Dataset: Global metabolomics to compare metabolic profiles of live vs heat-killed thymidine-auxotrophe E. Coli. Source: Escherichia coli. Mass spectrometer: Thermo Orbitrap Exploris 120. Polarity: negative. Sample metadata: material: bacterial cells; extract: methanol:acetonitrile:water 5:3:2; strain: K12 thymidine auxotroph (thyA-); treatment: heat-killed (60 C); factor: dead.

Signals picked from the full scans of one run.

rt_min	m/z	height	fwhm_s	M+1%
2.21	439.256	3.3e5	11	-
2.21	284.268	3.0e5	10	-
2.21	363.274	2.1e5	3	-
2.21	561.438	2.0e5	7	-
2.21	412.237	1.5e5	2	-
2.22	137.892	6.3e5	7	-
2.22	521.387	6.2e5	4	-
2.22	375.278	5.1e5	6	-
2.22	612.387	3.3e5	6	-
2.22	423.146	2.4e5	5	-
2.22	93.824	2.0e5	2	-
2.22	373.279	1.6e5	3	-
2.22	76.300	1.5e5	7	-
2.22	527.254	6.2e5	7	-
2.22	509.261	6.0e5	11	-
2.22	469.292	5.8e5	9	-
2.22	641.572	5.5e5	5	-
2.22	403.325	4.7e5	14	-
2.22	412.173	4.7e5	1	-
2.22	565.206	4.6e5	5	-
2.22	387.294	3.9e5	7	-
2.22	307.205	3.5e5	4	-
2.22	429.245	2.5e5	2	-
2.22	369.267	2.3e5	2	-
2.22	443.252	1.9e5	3	-
2.22	549.383	1.8e5	7	-
2.23	427.182	7.0e5	8	-
2.23	343.267	5.4e5	7	-
2.23	97.579	2.1e5	3	-
2.23	138.890	2.0e5	5	-
2.23	536.406	4.2e5	8	-
2.23	429.214	4.1e5	6	-
2.23	591.334	2.4e5	2	-
2.23	822.547	2.1e5	2	-
2.23	524.219	1.6e5	2	-
2.23	354.203	3.2e5	2	-
2.23	372.294	2.8e5	6	-
2.23	527.274	2.1e5	2	-
2.23	77.955	1.8e5	13	-
2.23	468.234	1.7e5	2	-
2.23	586.532	1.7e5	4	-
2.23	82.070	1.4e5	2	-
2.24	594.376	7.5e5	6	-
2.24	362.282	6.3e5	8	-
2.24	331.284	5.6e5	6	-
2.24	123.902	5.3e5	5	-
2.24	521.397	4.4e5	9	-
2.24	515.235	2.8e5	3	-
2.24	127.001	1.9e5	3	-
2.24	97.579	1.9e5	6	-
2.24	379.234	1.6e5	5	-
2.24	457.211	4.3e5	10	-
2.24	780.593	4.2e5	4	-
2.24	465.271	2.3e5	2	-
2.24	116.070	2.1e5	3	-
2.24	393.223	2.0e5	2	-
2.25	454.285	5.7e5	2	-
2.25	611.384	5.6e5	13	-
2.25	197.155	4.8e5	2	-
2.25	369.268	4.2e5	3	-
2.25	534.354	4.0e5	10	-
2.25	491.359	4.0e5	5	-
2.25	381.241	4.0e5	15	-
2.25	689.575	2.7e5	2	-
2.25	125.900	2.2e5	14	-
2.25	527.450	2.2e5	2	-
2.25	504.211	1.4e5	2	-
2.25	380.247	1.4e5	2	-
2.25	132.900	7.1e5	10	-
2.25	523.216	5.6e5	8	-
2.25	547.422	5.4e5	9	-
2.25	344.170	5.2e5	3	-
2.25	389.335	4.3e5	12	-
2.25	585.528	3.9e5	16	-
2.25	87.009	3.5e5	8	-
2.25	305.186	3.5e5	5	-
2.25	613.560	3.2e5	7	-
2.25	343.181	2.8e5	2	-
2.25	419.169	2.7e5	15	-
2.25	703.511	2.1e5	3	-
2.25	526.203	1.9e5	3	-
2.25	756.528	1.6e5	2	-
2.26	411.234	7.1e5	11	-
2.26	604.461	5.0e5	1	-
2.26	539.326	4.4e5	7	-
2.26	66.010	3.7e5	4	-
2.26	93.021	3.1e5	4	-
2.26	461.349	2.7e5	3	-
2.26	341.270	2.5e5	2	-
2.26	568.364	2.2e5	3	-
2.26	309.174	1.9e5	8	-
2.26	340.204	1.7e5	2	-
2.26	655.357	1.4e5	2	-
2.26	663.424	3.0e5	2	-
2.26	726.588	2.9e5	7	-
2.26	80.002	2.6e5	2	-
2.26	595.371	2.5e5	4	-
2.26	91.317	2.0e5	4	-
2.26	678.451	1.7e5	8	-
2.26	101.024	1.4e5	3	-
2.26	348.266	1.2e5	2	-
2.27	704.594	2.9e5	7	-
2.27	112.015	1.8e5	2	-
2.28	943.579	5.8e5	2	61
2.28	166.994	3.4e5	9	-
2.28	614.358	2.9e5	25	-
2.28	330.292	2.4e5	11	-
2.28	572.328	1.8e5	3	-
2.28	578.219	6.1e5	3	38
2.28	957.595	4.8e5	2	-
2.28	537.383	4.6e5	6	-
2.28	450.759	4.4e5	5	-
2.28	345.174	3.1e5	9	-
2.28	91.317	2.1e5	2	-
2.28	180.034	2.0e5	2	-
2.28	510.263	1.6e5	2	-
2.28	480.119	1.4e5	1	-
2.28	119.574	1.4e5	2	-
2.28	241.073	4.9e5	12	-
2.28	281.249	4.1e5	3	-
2.28	423.112	2.6e5	2	-
2.28	563.229	2.5e5	1	-
2.28	125.900	2.5e5	11	-
2.28	293.180	2.2e5	5	-
2.28	548.425	1.7e5	4	-
2.29	932.583	5.9e5	4	36
2.29	75.284	3.1e5	5	-
2.29	539.184	2.9e5	2	-
2.29	128.035	1.7e5	3	-
2.30	552.204	6.2e5	4	-
2.30	413.083	5.5e5	2	-
2.30	341.160	2.7e5	2	-
2.30	701.539	1.8e5	3	-
2.30	251.096	1.7e5	4	-
2.30	97.328	7.0e5	1	-
2.30	417.172	6.3e5	10	-
2.30	199.170	6.3e5	2	-
2.30	717.471	4.6e5	2	-
2.30	510.237	3.0e5	4	-
2.30	958.597	2.2e5	2	-
2.30	348.203	1.6e5	4	-
2.30	113.070	1.6e5	3	-
2.30	575.249	9.8e4	2	-
2.31	703.599	4.4e5	4	-
2.31	519.258	2.9e5	12	-
2.31	167.837	2.4e5	2	-
2.31	136.863	1.6e5	2	-
2.31	199.007	1.3e5	3	-
2.31	114.936	1.2e5	2	-
2.31	906.567	5.4e5	3	-
2.31	135.042	1.9e5	14	-
2.31	397.236	1.5e5	6	-
2.32	423.074	7.0e5	2	-
2.32	399.252	5.6e5	16	-
2.32	248.080	5.5e5	11	37
2.32	425.071	4.0e5	2	-
2.32	146.035	1.2e5	4	-
2.32	75.284	3.7e5	1	-
2.32	551.363	3.0e5	3	-
2.32	553.206	2.6e5	3	-
2.32	862.554	2.4e5	3	-
2.32	888.570	2.3e5	6	-
2.32	365.245	2.0e5	4	-
2.32	187.098	1.8e5	4	-
2.33	132.868	4.4e5	11	-
2.33	705.572	3.4e5	8	-
2.33	135.971	2.3e5	12	-
2.33	579.222	2.3e5	2	-
2.33	603.351	1.8e5	1	-
2.33	492.193	1.7e5	2	-
2.33	393.223	1.6e5	2	-
2.33	147.019	1.5e5	4	-
2.33	400.255	1.4e5	2	-
2.33	372.294	1.4e5	3	-
2.33	138.890	1.3e5	2	-
2.34	447.245	4.3e5	2	-
2.34	382.263	2.9e5	6	-
2.34	134.866	2.7e5	2	-
2.34	236.096	2.4e5	8	-
2.34	526.203	2.3e5	9	-
2.34	134.897	2.1e5	4	-
2.34	298.156	1.9e5	3	-
2.34	642.575	1.7e5	2	-
2.34	653.358	1.6e5	3	-
2.34	351.231	1.3e5	3	-
2.34	135.945	6.5e5	21	-
2.34	91.317	2.9e5	4	-
2.34	171.103	2.4e5	2	-
2.34	536.253	2.2e5	6	-
2.34	380.247	2.0e5	8	-
2.34	511.382	1.6e5	3	-
2.34	171.832	1.4e5	2	-
2.34	127.341	1.3e5	2	-
2.35	120.032	6.8e5	27	-
2.35	118.927	4.8e5	17	-
2.35	155.866	3.1e5	12	-
2.35	367.249	2.0e5	5	-
2.35	958.598	1.6e5	2	-
2.35	470.286	1.4e5	2	-
2.35	277.184	4.5e5	21	-
2.35	735.482	4.2e5	2	-
2.35	469.293	3.8e5	6	-
2.35	402.144	3.2e5	7	-
2.35	368.249	1.6e5	4	-
2.35	519.240	1.6e5	4	-
2.35	728.524	1.4e5	8	-
2.35	285.083	1.1e5	2	-
2.36	731.605	6.0e5	16	-
2.36	415.211	5.8e5	14	-
2.36	444.262	5.0e5	27	-
2.36	417.208	3.1e5	7	-
2.36	725.585	3.0e5	3	-
2.36	443.268	2.9e5	3	-
2.36	625.212	2.1e5	3	-
2.36	127.341	1.6e5	2	-
2.36	81.847	1.4e5	16	-
2.36	357.246	1.4e5	2	-
2.36	85.294	1.3e5	7	-
2.36	180.034	1.3e5	2	-
2.36	255.088	1.2e5	3	-
2.36	383.257	6.0e5	3	-
2.36	650.522	1.7e5	5	-
2.36	94.981	1.6e5	7	-
2.36	147.959	1.4e5	2	-
2.36	766.660	1.4e5	4	-
2.36	171.139	1.3e5	2	-
2.37	185.028	4.0e5	9	-
2.37	389.288	3.5e5	3	-
2.37	413.231	2.9e5	21	-
2.37	720.569	1.6e5	2	-
2.37	463.265	1.6e5	5	-
2.37	412.172	1.5e5	6	-
2.37	445.231	1.4e5	2	-
2.37	299.259	5.1e5	2	-
2.37	595.450	2.1e5	3	-
2.37	76.829	1.6e5	2	-
2.37	448.239	2.7e5	7	-
2.37	721.572	2.2e5	5	-
2.37	673.563	1.7e5	3	-
2.38	365.249	6.2e5	7	-
2.38	365.278	4.8e5	9	-
2.38	505.375	4.1e5	2	-
2.38	213.186	3.6e5	3	-
2.38	146.997	2.2e5	3	-
2.38	543.482	1.8e5	3	-
2.38	642.575	1.5e5	2	-
2.38	307.205	4.6e5	2	-
2.38	409.262	2.0e5	2	-
2.38	607.443	1.6e5	1	-
2.38	429.244	1.6e5	7	-
2.38	305.203	1.5e5	5	-
2.38	157.123	1.3e5	4	-
2.39	365.279	7.0e5	10	-
2.39	565.245	4.1e5	10	-
2.39	91.317	3.0e5	2	-
2.39	372.304	2.9e5	3	-
2.39	137.941	2.8e5	5	-
2.39	165.019	2.8e5	13	-
2.39	338.237	2.1e5	3	-
2.39	82.070	1.9e5	16	-
2.39	713.426	1.7e5	4	-
2.39	266.151	1.7e5	16	-
2.39	551.363	1.4e5	3	-
2.39	457.275	1.1e5	5	-
2.39	516.284	4.0e5	14	-
2.39	690.508	3.7e5	4	-
2.39	177.913	2.8e5	11	-
2.39	509.342	2.6e5	9	-
2.39	501.230	2.3e5	16	-
2.39	351.231	1.9e5	4	-
2.39	779.571	1.6e5	10	-
2.39	719.566	1.2e5	2	-
2.39	595.373	1.2e5	3	-
2.40	458.261	3.3e5	5	-
2.40	341.163	2.0e5	2	-
2.40	666.318	1.9e5	11	-
2.40	389.282	1.8e5	2	-
2.40	506.378	1.8e5	3	-
2.40	518.281	1.7e5	4	-
2.40	91.816	1.5e5	10	-
2.40	521.387	1.3e5	2	-
2.40	761.561	1.1e5	3	-
2.40	301.166	6.6e5	1	-
2.40	447.245	4.8e5	12	-
2.40	703.599	4.5e5	6	-
2.40	369.241	3.0e5	5	-
2.40	347.172	1.9e5	1	-
2.40	349.091	1.7e5	2	-
2.40	581.186	1.6e5	12	-
2.40	445.265	1.5e5	3	-
2.40	368.249	1.3e5	7	-
2.41	361.187	4.7e5	1	-
2.41	167.837	3.7e5	9	-
2.41	753.548	1.4e5	12	-
2.41	127.341	1.3e5	2	-
2.41	286.969	1.2e5	2	-
2.41	580.339	4.8e5	2	-
2.41	591.342	2.3e5	4	-
2.41	88.004	1.1e5	2	-
2.41	146.035	1.1e5	1	-
2.41	389.296	6.7e5	7	-
2.41	517.261	6.2e5	16	-
2.41	369.269	5.8e5	3	-
2.41	522.222	4.1e5	9	-
2.41	398.258	3.3e5	13	-
2.41	333.220	2.9e5	3	-
2.41	667.314	2.7e5	4	-
2.41	723.578	2.5e5	7	-
2.41	524.218	2.0e5	11	-
2.41	387.294	1.8e5	2	-
2.41	587.323	1.5e5	6	-
2.41	83.025	1.4e5	2	-
2.41	201.958	1.1e5	3	-
2.41	80.975	1.0e5	2	-
2.42	344.170	6.7e5	13	-
2.42	297.244	6.6e5	3	-
2.42	730.602	6.6e5	14	-
2.42	75.284	6.5e5	8	-
2.42	729.599	3.9e5	10	-
2.42	91.317	3.5e5	2	-
2.42	724.582	2.9e5	3	-
2.42	722.575	2.8e5	6	-
2.42	471.274	2.7e5	8	-
2.42	369.301	2.6e5	2	-
2.42	159.939	2.2e5	6	-
2.42	519.240	2.1e5	8	-
2.42	400.255	1.9e5	2	-
2.42	506.208	1.9e5	9	-
2.42	419.133	1.9e5	7	-
2.42	520.304	1.9e5	2	-
2.42	501.248	1.8e5	3	-
2.42	575.248	1.8e5	3	-
2.42	662.477	1.7e5	9	-
2.42	118.016	1.6e5	1	-
2.42	315.254	1.6e5	6	-
2.42	110.811	1.5e5	21	-
2.42	706.584	1.3e5	2	-
2.42	717.558	1.2e5	3	-
2.42	168.989	8.4e4	3	-
2.42	759.508	1.3e5	4	-
2.43	366.218	3.9e5	2	-
2.43	225.186	2.6e5	2	-
2.43	470.287	1.3e5	6	-
2.43	365.279	7.5e5	7	-
2.43	717.527	5.8e5	13	-
2.43	509.386	3.6e5	14	-
2.43	339.231	3.3e5	26	-
2.43	251.096	1.9e5	8	-
2.43	704.596	1.3e5	2	-
2.44	459.255	4.8e5	21	33
2.44	727.592	3.2e5	15	-
2.44	745.503	2.8e5	2	-
2.44	110.976	2.5e5	7	-
2.44	779.517	1.6e5	8	-
2.44	612.387	1.5e5	4	-
2.44	346.171	1.4e5	1	-
2.45	505.206	5.8e5	34	-
2.45	703.592	2.2e5	4	-
2.45	404.141	2.1e5	2	-
2.45	418.344	2.0e5	3	-
2.45	389.274	2.0e5	3	-
2.45	836.547	1.7e5	3	-
2.45	72.993	1.5e5	5	-
2.45	587.323	1.3e5	3	-
2.45	720.569	1.3e5	2	-
2.45	409.291	3.4e5	9	-
2.45	473.270	1.6e5	2	-
2.45	299.202	1.5e5	2	-
2.45	127.341	1.5e5	4	-
2.45	94.981	1.4e5	2	-
2.45	375.302	1.4e5	2	-
2.45	309.174	1.4e5	9	-
2.45	134.896	1.2e5	2	-
2.46	146.997	2.3e5	13	-
2.46	681.553	5.9e5	12	-
2.46	900.582	2.8e5	3	53
2.46	343.181	2.4e5	5	-
2.46	660.380	1.7e5	4	-
2.46	65.482	1.4e5	9	-
2.46	365.249	7.0e5	7	-
2.46	312.172	3.2e5	6	-
2.46	291.200	3.1e5	19	-
2.46	592.235	2.1e5	3	-
2.46	367.250	2.1e5	4	-
2.46	365.291	1.8e5	1	-
2.46	439.247	1.4e5	9	-
2.46	353.032	1.4e5	2	-
2.46	629.368	1.3e5	2	-
2.46	580.360	1.2e5	2	-
2.46	118.016	1.0e5	2	-
2.47	369.269	6.7e5	5	-
2.47	518.263	2.3e5	3	-
2.47	593.259	2.1e5	9	-
2.47	551.363	1.8e5	5	-
2.47	675.480	1.4e5	6	-
2.47	136.026	1.4e5	3	-
2.47	539.390	1.4e5	4	-
2.47	91.816	1.2e5	2	-
2.47	409.262	1.2e5	2	-
2.47	707.477	1.0e5	2	-
